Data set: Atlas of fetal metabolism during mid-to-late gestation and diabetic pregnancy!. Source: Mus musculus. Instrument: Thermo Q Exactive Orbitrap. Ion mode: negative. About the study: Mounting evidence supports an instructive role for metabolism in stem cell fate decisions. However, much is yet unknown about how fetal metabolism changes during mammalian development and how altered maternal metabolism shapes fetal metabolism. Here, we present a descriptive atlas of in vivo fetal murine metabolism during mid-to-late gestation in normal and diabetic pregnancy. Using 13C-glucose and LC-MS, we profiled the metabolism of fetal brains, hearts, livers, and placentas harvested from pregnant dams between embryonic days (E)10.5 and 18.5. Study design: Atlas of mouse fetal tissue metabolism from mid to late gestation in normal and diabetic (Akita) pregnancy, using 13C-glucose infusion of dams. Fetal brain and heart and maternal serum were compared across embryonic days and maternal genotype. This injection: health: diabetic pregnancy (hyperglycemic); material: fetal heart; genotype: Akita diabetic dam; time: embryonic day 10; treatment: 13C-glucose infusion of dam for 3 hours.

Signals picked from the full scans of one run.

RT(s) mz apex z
1247 492.861 1.2e4 -
1247 370.843 1.1e4 -
1250 182.991 8.7e4 -
1254 232.937 2.1e4 -
1254 235.905 1.1e4 -
1257 182.938 8.3e4 -
1257 182.899 5.1e4 -
1257 133.017 5.0e4 -
1261 348.862 2.3e4 -
1261 290.928 1.2e4 -
1265 316.882 1.7e4 -
1265 272.930 1.5e4 -
1265 184.995 1.2e4 -
1265 282.904 1.2e4 -
1268 154.971 5.6e4 -
1268 372.915 1.5e4 -
1272 182.988 7.9e4 -
1272 194.964 2.7e4 -
1272 182.928 2.0e4 -
1275 328.925 2.5e5 -
1275 152.983 3.8e4 -
1275 232.950 3.2e4 -
1275 288.071 1.8e4 -
1275 198.990 1.4e4 -
1275 447.996 1.4e4 -
1275 226.953 1.2e4 -
1275 287.880 1.2e4 -
1275 214.911 1.1e4 -
1278 183.029 5.5e4 -
1282 182.943 1.9e4 -
1282 184.896 1.7e4 -
1282 95.003 1.1e4 -
1285 329.925 4.0e4 -
1285 228.928 1.9e4 -
1285 354.904 1.6e4 -
1285 346.877 1.6e4 -
1285 169.086 1.3e4 -
1285 366.048 1.1e4 -
1289 372.877 2.8e4 -
1289 174.974 1.3e4 -
1293 268.921 1.9e4 -
1293 245.978 1.8e4 -
1296 148.061 1.1e4 -
1299 243.981 4.2e4 -
1299 370.893 1.9e4 -
1303 90.970 3.5e5 -
1303 150.959 1.1e4 -
1303 126.055 1.1e4 -
1306 154.959 9.6e4 -
1306 198.949 3.1e4 -
1306 312.910 2.2e4 -
1306 164.939 1.5e4 -
1306 144.066 1.2e4 -
1310 173.969 2.2e4 -
1310 94.963 1.1e4 -
1313 208.953 1.6e4 -
1317 362.854 1.3e4 -
1320 272.917 2.0e4 -
1320 216.915 1.5e4 -
1320 195.951 1.3e4 -
1324 182.899 5.2e4 -
1324 350.895 1.5e4 -
1324 94.968 1.4e4 -
1328 212.963 1.1e4 -
1331 251.947 4.2e4 -
1331 234.957 1.2e4 -
1334 158.975 3.1e4 -
1334 182.928 1.4e4 -
1338 212.950 3.0e4 -
1338 192.975 2.6e4 -
1338 124.039 1.1e4 -
1341 168.960 7.5e4 -
1341 112.935 2.0e4 -
1341 202.918 1.1e4 -
1348 140.965 1.6e5 -
1348 114.951 5.8e4 -
1348 182.897 5.6e4 -
1351 90.970 3.4e5 -
1355 176.935 3.5e4 -
1355 190.918 3.4e4 -
1355 132.983 2.7e4 -
1355 172.976 2.0e4 -
1355 174.941 1.9e4 -
1355 152.970 1.6e4 -
1355 240.022 1.5e4 -
1359 140.965 1.8e5 -
1359 74.993 8.2e4 -
1359 134.960 7.3e4 -
1359 148.961 5.2e4 -
1359 256.891 4.6e4 -
1359 268.071 3.3e4 -
1359 214.933 2.8e4 -
1359 150.937 2.6e4 -
1359 142.962 2.5e4 -
1359 305.995 2.5e4 -
1359 168.948 1.8e4 -
1359 284.049 1.7e4 -
1359 238.949 1.6e4 -
1359 76.990 1.6e4 -
1359 75.993 1.3e4 -
1362 222.915 2.0e5 -
1362 180.958 1.2e5 -
1362 109.040 2.2e4 -
1362 290.017 1.6e4 -
1362 266.038 1.5e4 -
1362 411.958 1.2e4 -
1362 74.024 1.2e4 -
1362 350.870 1.1e4 -
1362 371.966 1.1e4 -
1365 122.967 3.3e5 -
1365 294.904 5.9e4 -
1365 264.161 4.0e4 -
1365 377.983 3.2e4 -
1368 284.268 2.0e5 1
1368 116.927 1.5e5 -
1368 194.905 1.4e5 -
1368 339.200 1.1e5 1
1368 182.938 9.8e4 -
1368 312.011 6.4e4 -
1368 117.928 1.6e4 -
1368 395.151 1.5e4 -
1368 272.883 1.4e4 -
1368 520.809 1.4e4 -
1368 312.914 1.2e4 -
1372 297.153 2.1e5 1
1372 235.121 1.6e5 1
1372 292.192 9.6e4 1
1372 221.154 6.0e4 -
1372 277.185 4.8e4 -
1372 291.200 4.6e4 -
1372 253.145 2.9e4 -
1372 305.216 2.9e4 -
1372 436.827 2.4e4 -
1372 288.255 2.2e4 -
1372 498.829 1.9e4 -
1372 316.045 1.8e4 -
1372 272.922 1.7e4 -
1372 327.985 1.5e4 -
1372 167.053 1.3e4 -
1375 406.902 1.5e5 1
1375 154.946 1.4e5 -
1375 174.954 7.0e4 -
1375 207.012 6.6e4 -
1375 290.029 6.5e4 -
1375 392.864 6.3e4 1
1375 414.845 5.5e4 -
1375 183.031 5.1e4 -
1375 276.197 4.3e4 -
1375 184.952 3.6e4 -
1375 235.134 3.1e4 -
1375 233.924 2.2e4 -
1375 156.954 2.1e4 -
1375 94.976 1.7e4 -
1375 525.974 1.5e4 -
1375 155.946 1.4e4 -
1375 388.892 1.4e4 -
1375 274.182 1.2e4 -
1375 234.150 1.2e4 -
1375 293.151 1.1e4 -
1375 356.001 1.1e4 -
1379 232.925 1.4e5 -
1379 173.957 1.0e5 1
1379 235.181 7.2e4 -
1379 189.131 5.1e4 -
1379 194.940 5.1e4 -
1379 148.952 3.8e4 -
1379 247.182 3.8e4 -
1379 485.134 3.7e4 -
1379 272.019 3.4e4 -
1379 499.150 2.9e4 -
1379 310.902 2.6e4 -
1379 278.188 2.6e4 -
1379 79.956 2.3e4 -
1379 248.166 2.2e4 -
1379 105.935 2.1e4 -
1379 133.065 2.0e4 -
1379 160.076 1.9e4 -
1379 308.058 1.6e4 -
1379 313.931 1.6e4 -
1379 471.118 1.6e4 -
1379 234.921 1.4e4 -
1379 496.838 1.4e4 -
1379 133.991 1.2e4 -
1379 236.166 1.2e4 -
1382 182.991 1.1e5 -
1382 134.972 5.7e4 -
1382 235.953 5.7e4 -
1382 184.987 3.7e4 -
1382 360.888 2.5e4 -
1382 184.893 2.4e4 -
1382 94.989 2.3e4 -
1382 329.288 1.3e4 -
1382 210.931 1.3e4 -
1382 184.977 1.1e4 -
1382 292.892 1.1e4 -
1385 182.898 7.9e4 -
1385 182.979 3.5e4 -
1385 182.945 2.8e4 -
1385 484.880 1.9e4 -
1385 233.191 1.3e4 -
1385 167.118 1.3e4 -
1385 632.172 1.1e4 -
1385 165.997 1.1e4 -
1389 182.935 1.1e5 -
1389 343.063 4.1e4 -
1389 248.973 3.8e4 -
1389 398.873 3.1e4 -
1389 208.934 2.7e4 -
1389 94.969 2.4e4 -
1389 116.933 2.2e4 -
1389 160.911 1.9e4 -
1389 158.911 1.9e4 -
1389 123.901 1.4e4 -
1389 126.055 1.1e4 -
1392 183.029 1.1e5 -
1392 120.044 3.2e4 -
1392 420.855 1.6e4 -
1392 376.891 1.4e4 -
1392 357.884 1.2e4 -
1396 94.982 1.9e4 -
1396 166.078 1.5e4 -
1396 127.947 1.5e4 -
1399 411.090 5.1e4 -
1399 436.858 1.5e4 -
1403 380.863 1.7e4 -
1403 414.876 1.6e4 -
1403 126.904 1.3e4 -
1406 182.929 5.9e4 -
1406 145.122 1.2e4 -
1406 282.911 1.1e4 -
1410 182.988 8.9e4 -
1410 182.947 4.3e4 -
1410 114.935 3.8e4 -
1410 182.926 2.1e4 -
1410 510.876 1.3e4 -
1417 336.899 1.0e5 1
1417 184.969 2.7e4 -
1417 540.832 1.4e4 -
1417 359.880 1.3e4 -
1421 182.896 7.3e4 -
1421 184.952 3.7e4 -
1421 139.975 1.2e4 -
1424 135.944 3.3e5 -
1424 94.976 1.9e4 -
1424 396.865 1.2e4 -
1428 182.930 6.1e4 -
1428 94.983 2.0e4 -
1432 335.902 2.6e4 -
1432 79.956 2.4e4 -
1432 182.943 1.8e4 -
1435 182.980 3.7e4 -
1435 182.941 2.4e4 -
1435 184.894 2.2e4 -
1435 184.996 1.7e4 -
1435 237.134 1.5e4 -
1435 502.847 1.2e4 -
1439 137.940 1.4e5 -
1439 184.926 1.8e4 -
1439 321.107 1.1e4 -
1443 184.937 4.0e4 -
1443 396.026 2.2e4 -
1443 167.053 1.7e4 -
1443 186.933 1.6e4 -
1443 458.883 1.2e4 -
1443 77.968 1.2e4 -
1443 126.055 1.2e4 -
1446 184.927 1.6e4 -
1450 135.944 3.4e5 -
1450 182.936 1.3e5 -
1450 183.029 1.1e5 -
1450 182.988 1.1e5 -
1450 184.933 4.2e4 -
1450 185.027 3.9e4 -
1450 94.969 2.7e4 -
1450 95.004 2.4e4 -
1450 518.850 1.4e4 -
1454 94.992 6.9e4 -
1454 139.937 2.1e4 -
1454 398.021 1.1e4 -
1457 106.040 1.2e5 -
1457 182.997 5.5e4 -
1457 184.953 3.9e4 -
1457 109.040 1.7e4 -
1457 239.112 1.1e4 -
1457 184.976 1.1e4 -
1461 441.872 1.3e4 -
1464 184.937 3.5e4 -
1464 94.970 2.3e4 -
1464 483.883 1.5e4 -
1464 133.065 1.1e4 -
1464 221.082 1.1e4 -
1468 462.855 1.3e4 -
1475 440.872 3.5e4 -
1475 379.909 3.0e4 -
1475 424.913 1.7e4 -
1475 480.865 1.7e4 -
1475 213.149 1.1e4 -
1479 167.053 1.6e4 -
1479 381.905 1.5e4 -
1479 423.916 1.3e4 -
1479 213.015 1.2e4 -
1483 169.086 1.9e4 -
1483 346.935 1.5e4 -
1483 240.160 1.1e4 -
1486 241.965 2.7e4 -
1486 166.030 1.8e4 -
1486 160.076 1.1e4 -
1490 439.876 1.6e4 -
1494 182.956 1.3e5 -
1494 166.077 1.9e4 -
1494 502.847 1.1e4 -
1497 380.906 5.5e4 -
1497 469.013 1.1e4 -
1497 279.907 1.1e4 -
1501 182.999 5.3e4 -
1501 269.140 1.1e4 -
1504 401.891 1.5e4 -
1512 182.897 7.0e4 -
1512 169.086 1.7e4 -
1512 166.061 1.7e4 -
1512 169.122 1.4e4 -
1512 155.090 1.1e4 -
1515 268.156 1.2e4 -
1515 263.947 1.2e4 -
1515 107.049 1.1e4 -
1515 100.003 1.1e4 -
1519 184.952 3.8e4 -
1519 184.988 3.7e4 -
1519 320.939 1.5e4 -
1530 183.030 8.2e4 -
1530 182.981 3.9e4 -
1537 182.929 4.8e4 -
1541 184.952 4.1e4 -
1548 182.943 1.9e4 -
1548 169.086 1.6e4 -
1551 183.002 2.0e4 -
1555 182.955 1.2e5 -
1555 142.995 1.1e4 -
1559 182.896 4.6e4 -
1559 469.013 1.1e4 -
1566 182.957 1.2e5 -
1566 157.061 1.1e4 -
1569 182.937 1.4e5 -
1569 166.078 2.1e4 -
1569 166.032 1.8e4 -
1573 94.992 3.2e4 -
1573 184.994 1.8e4 -
1573 184.943 1.4e4 -
1573 239.092 1.3e4 -
1573 166.112 1.2e4 -
1576 182.899 8.4e4 -
1576 182.947 3.8e4 -
1576 182.982 3.1e4 -
1580 184.934 4.3e4 -
1580 94.969 1.7e4 -
1583 166.030 2.4e4 -
1587 182.935 1.3e5 -
1587 182.988 1.1e5 -
1587 184.972 1.2e4 -
1591 182.896 3.2e4 -
1594 94.992 3.2e4 -
1594 169.086 1.6e4 -
1612 183.027 5.6e4 -
1612 183.000 4.2e4 -
1612 184.952 3.9e4 -
1612 167.053 2.3e4 -
1615 100.984 3.2e5 -
1615 184.990 3.4e4 -
1615 184.925 1.9e4 -
1619 183.003 1.6e4 -
1623 182.928 4.0e4 -
1623 194.906 1.4e4 -
1633 167.053 2.2e4 -
1633 166.061 1.7e4 -
1637 182.957 1.2e5 -
1644 182.936 1.2e5 -
1654 182.898 1.0e5 -
1654 183.027 5.7e4 -
1654 166.061 1.9e4 -
1661 100.984 3.4e5 -
